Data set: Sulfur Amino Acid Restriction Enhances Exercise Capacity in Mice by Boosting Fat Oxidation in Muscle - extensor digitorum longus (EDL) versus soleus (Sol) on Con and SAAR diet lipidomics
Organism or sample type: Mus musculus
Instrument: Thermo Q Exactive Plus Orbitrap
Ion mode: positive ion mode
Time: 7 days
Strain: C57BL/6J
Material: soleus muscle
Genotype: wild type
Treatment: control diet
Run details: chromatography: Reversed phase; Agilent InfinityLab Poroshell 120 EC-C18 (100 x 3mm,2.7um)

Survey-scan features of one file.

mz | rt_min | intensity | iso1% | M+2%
770.760 | 19.39 | 3.8e5 | - | -
867.787 | 19.39 | 3.1e5 | - | -
521.455 | 19.41 | 2.2e6 | 37 | -
935.778 | 19.41 | 2.0e6 | 64 | -
523.471 | 19.41 | 1.5e6 | 36 | -
871.573 | 19.41 | 1.5e6 | 47 | -
995.786 | 19.41 | 5.2e5 | - | -
924.782 | 19.41 | 4.6e5 | - | -
784.676 | 19.41 | 4.5e5 | - | -
493.407 | 19.41 | 3.6e5 | - | -
683.524 | 19.41 | 3.4e5 | - | -
866.782 | 19.41 | 3.0e5 | - | -
790.833 | 19.41 | 2.6e5 | - | -
551.503 | 19.41 | 2.5e5 | - | -
686.607 | 19.43 | 2.3e6 | 53 | 14
625.586 | 19.43 | 3.0e5 | - | -
659.598 | 19.43 | 2.8e5 | - | -
825.691 | 19.46 | 1.0e6 | 55 | -
819.996 | 19.46 | 6.9e5 | - | -
895.917 | 19.48 | 7.2e5 | - | -
804.716 | 19.48 | 4.1e5 | - | -
816.757 | 19.48 | 2.5e5 | - | -
968.768 | 19.50 | 2.1e6 | 68 | -
821.488 | 19.50 | 1.0e6 | 56 | -
819.982 | 19.50 | 1.0e6 | - | -
901.721 | 19.50 | 1.0e6 | 62 | -
892.796 | 19.50 | 8.3e5 | - | -
961.794 | 19.50 | 8.2e5 | 74 | -
879.743 | 19.50 | 8.1e5 | - | -
893.798 | 19.50 | 8.1e5 | - | -
880.746 | 19.50 | 7.5e5 | - | -
597.487 | 19.50 | 6.1e5 | 44 | -
934.803 | 19.50 | 5.7e5 | 59 | -
948.821 | 19.50 | 3.5e5 | - | -
700.606 | 19.53 | 3.4e5 | - | -
847.535 | 19.55 | 1.2e6 | - | -
782.721 | 19.55 | 9.8e5 | 42 | -
994.784 | 19.55 | 7.1e5 | - | -
908.769 | 19.57 | 1.9e6 | - | -
888.800 | 19.57 | 1.4e6 | - | -
918.810 | 19.57 | 1.1e6 | 76 | -
960.819 | 19.57 | 7.9e5 | 66 | -
990.845 | 19.57 | 6.8e5 | 74 | -
887.780 | 19.60 | 2.3e6 | 47 | -
911.780 | 19.60 | 2.2e6 | 62 | -
851.707 | 19.60 | 1.7e6 | 52 | -
847.549 | 19.60 | 1.7e6 | - | -
845.973 | 19.60 | 1.5e6 | 52 | -
974.837 | 19.60 | 6.1e5 | 54 | -
956.826 | 19.60 | 5.7e5 | - | -
666.598 | 19.60 | 4.5e5 | - | -
595.940 | 19.60 | 4.0e5 | - | -
964.909 | 19.60 | 3.5e5 | - | -
846.476 | 19.60 | 3.1e5 | - | -
970.782 | 19.62 | 1.8e6 | 73 | -
934.785 | 19.62 | 1.1e6 | - | -
829.729 | 19.62 | 9.5e5 | 65 | 32
779.592 | 19.62 | 7.8e5 | - | -
577.509 | 19.62 | 6.1e5 | - | -
811.702 | 19.62 | 3.0e5 | - | -
970.840 | 19.64 | 7.4e5 | - | -
597.450 | 19.64 | 3.0e5 | - | -
283.174 | 19.64 | 3.0e5 | - | -
871.949 | 19.67 | 1.7e6 | - | -
944.827 | 19.67 | 1.1e6 | 78 | -
950.796 | 19.67 | 3.3e5 | - | -
873.589 | 19.69 | 2.0e6 | 60 | 17
877.721 | 19.69 | 1.6e6 | 67 | -
914.818 | 19.69 | 1.4e6 | - | -
996.799 | 19.69 | 4.1e5 | - | -
855.742 | 19.71 | 1.8e6 | 44 | -
874.605 | 19.71 | 6.5e5 | 52 | -
982.842 | 19.71 | 3.8e5 | - | -
996.857 | 19.71 | 3.6e5 | - | -
672.591 | 19.71 | 3.2e5 | - | -
871.939 | 19.74 | 9.3e5 | - | -
971.843 | 19.74 | 7.3e5 | - | -
986.836 | 19.74 | 4.5e5 | - | -
848.666 | 19.74 | 2.9e5 | - | -
972.798 | 19.76 | 1.1e6 | 62 | -
852.803 | 19.76 | 8.7e5 | 35 | -
818.733 | 19.76 | 3.3e5 | - | -
903.738 | 19.78 | 1.3e6 | 75 | -
963.811 | 19.78 | 1.1e6 | 70 | 31
881.756 | 19.81 | 1.4e6 | 57 | 20
897.918 | 19.81 | 1.1e6 | - | -
263.236 | 19.81 | 4.3e5 | - | -
936.822 | 19.81 | 3.6e5 | - | -
515.423 | 19.81 | 3.4e5 | - | -
780.595 | 19.81 | 3.0e5 | - | -
792.605 | 19.81 | 3.0e5 | - | -
686.654 | 19.81 | 2.7e5 | - | -
523.471 | 19.83 | 1.5e6 | 28 | -
910.783 | 19.83 | 1.5e6 | - | -
897.931 | 19.83 | 1.0e6 | - | -
552.506 | 19.83 | 8.9e5 | - | -
864.801 | 19.83 | 7.8e5 | 62 | -
823.508 | 19.83 | 5.8e5 | - | -
894.812 | 19.83 | 5.8e5 | - | -
822.002 | 19.83 | 5.2e5 | - | -
337.273 | 19.83 | 2.8e5 | - | -
827.708 | 19.85 | 5.8e5 | 63 | -
805.725 | 19.85 | 3.6e5 | - | -
438.378 | 19.85 | 2.5e5 | - | -
920.826 | 19.88 | 1.4e6 | - | -
339.288 | 19.88 | 3.2e5 | - | -
849.561 | 19.90 | 1.4e6 | 57 | 17
890.817 | 19.90 | 1.3e6 | 73 | -
831.743 | 19.90 | 8.6e5 | 47 | -
962.836 | 19.90 | 8.2e5 | 67 | -
992.861 | 19.90 | 6.6e5 | - | -
958.841 | 19.90 | 3.9e5 | - | -
905.797 | 19.90 | 3.1e5 | - | -
551.503 | 19.92 | 2.2e6 | - | -
853.723 | 19.92 | 1.4e6 | 68 | -
847.985 | 19.92 | 1.4e6 | 48 | -
936.800 | 19.92 | 8.5e5 | - | -
975.816 | 19.92 | 7.1e5 | - | -
921.829 | 19.95 | 7.5e5 | - | -
579.524 | 19.95 | 3.7e5 | - | -
976.852 | 19.95 | 3.4e5 | 81 | -
737.544 | 19.95 | 2.8e5 | - | -
810.753 | 19.97 | 1.6e6 | 67 | 22
778.589 | 19.97 | 1.6e6 | - | -
313.273 | 19.97 | 4.6e5 | - | -
702.648 | 19.97 | 4.4e5 | - | -
873.960 | 19.99 | 1.6e6 | - | -
988.853 | 19.99 | 5.2e5 | - | -
939.811 | 20.01 | 2.0e6 | 69 | -
879.738 | 20.01 | 1.8e6 | 62 | 16
875.614 | 20.01 | 1.5e6 | 61 | -
946.842 | 20.01 | 1.5e6 | 53 | -
857.758 | 20.01 | 1.3e6 | 58 | -
948.874 | 20.01 | 7.2e5 | - | -
975.874 | 20.01 | 4.2e5 | - | -
962.889 | 20.01 | 2.9e5 | - | -
876.609 | 20.04 | 8.0e5 | - | -
263.236 | 20.04 | 2.9e5 | - | -
972.857 | 20.06 | 1.1e6 | - | -
873.950 | 20.06 | 8.9e5 | - | -
974.890 | 20.08 | 3.5e5 | - | -
989.856 | 20.08 | 3.3e5 | - | -
819.738 | 20.08 | 2.5e5 | - | -
905.755 | 20.11 | 1.6e6 | 85 | -
848.668 | 20.11 | 4.0e5 | - | -
668.615 | 20.11 | 2.8e5 | - | -
563.502 | 20.11 | 2.7e5 | - | -
965.827 | 20.13 | 1.7e6 | 61 | 30
899.942 | 20.13 | 1.3e6 | - | -
974.815 | 20.13 | 9.9e5 | - | -
973.860 | 20.13 | 7.0e5 | - | -
839.779 | 20.13 | 4.1e5 | - | -
899.931 | 20.15 | 1.4e6 | - | -
883.773 | 20.15 | 1.2e6 | 46 | 28
979.843 | 20.15 | 5.4e5 | - | -
994.879 | 20.15 | 3.4e5 | - | -
589.518 | 20.15 | 2.7e5 | - | -
902.671 | 20.18 | 8.5e5 | - | -
956.824 | 20.18 | 5.8e5 | 52 | -
954.847 | 20.18 | 4.3e5 | - | -
697.365 | 20.18 | 3.1e5 | - | -
996.895 | 20.20 | 1.2e6 | 63 | -
599.502 | 20.20 | 5.4e5 | - | -
829.725 | 20.20 | 4.3e5 | - | -
806.759 | 20.20 | 3.0e5 | - | -
976.830 | 20.22 | 1.6e6 | 81 | -
849.998 | 20.22 | 1.2e6 | 63 | -
938.817 | 20.22 | 9.3e5 | - | -
821.741 | 20.22 | 3.9e5 | - | -
520.347 | 20.22 | 3.7e5 | - | -
851.576 | 20.25 | 1.6e6 | 62 | -
833.758 | 20.25 | 9.7e5 | - | -
870.752 | 20.25 | 7.4e5 | - | -
964.850 | 20.25 | 6.7e5 | 85 | -
549.487 | 20.25 | 4.4e5 | 57 | -
797.687 | 20.25 | 4.2e5 | - | -
950.867 | 20.25 | 3.6e5 | - | -
800.760 | 20.25 | 3.5e5 | - | -
279.158 | 20.25 | 3.1e5 | - | -
892.832 | 20.27 | 1.4e6 | 58 | -
855.738 | 20.27 | 1.3e6 | 66 | -
922.842 | 20.27 | 1.1e6 | 73 | -
667.611 | 20.27 | 6.6e5 | - | -
784.674 | 20.27 | 3.5e5 | - | -
835.766 | 20.27 | 3.5e5 | - | -
597.449 | 20.27 | 2.9e5 | - | -
714.656 | 20.27 | 2.8e5 | - | -
984.875 | 20.29 | 1.2e6 | - | -
738.743 | 20.29 | 3.2e5 | - | -
990.867 | 20.32 | 4.9e5 | 57 | -
986.874 | 20.32 | 4.0e5 | - | -
577.468 | 20.32 | 2.9e5 | - | -
877.629 | 20.34 | 1.8e6 | 61 | -
948.858 | 20.34 | 1.4e6 | 73 | -
881.753 | 20.36 | 1.7e6 | 71 | -
941.827 | 20.36 | 1.7e6 | 82 | -
875.972 | 20.36 | 1.5e6 | - | -
742.670 | 20.36 | 1.4e6 | 62 | -
859.775 | 20.36 | 9.8e5 | 50 | -
918.827 | 20.36 | 6.4e5 | - | -
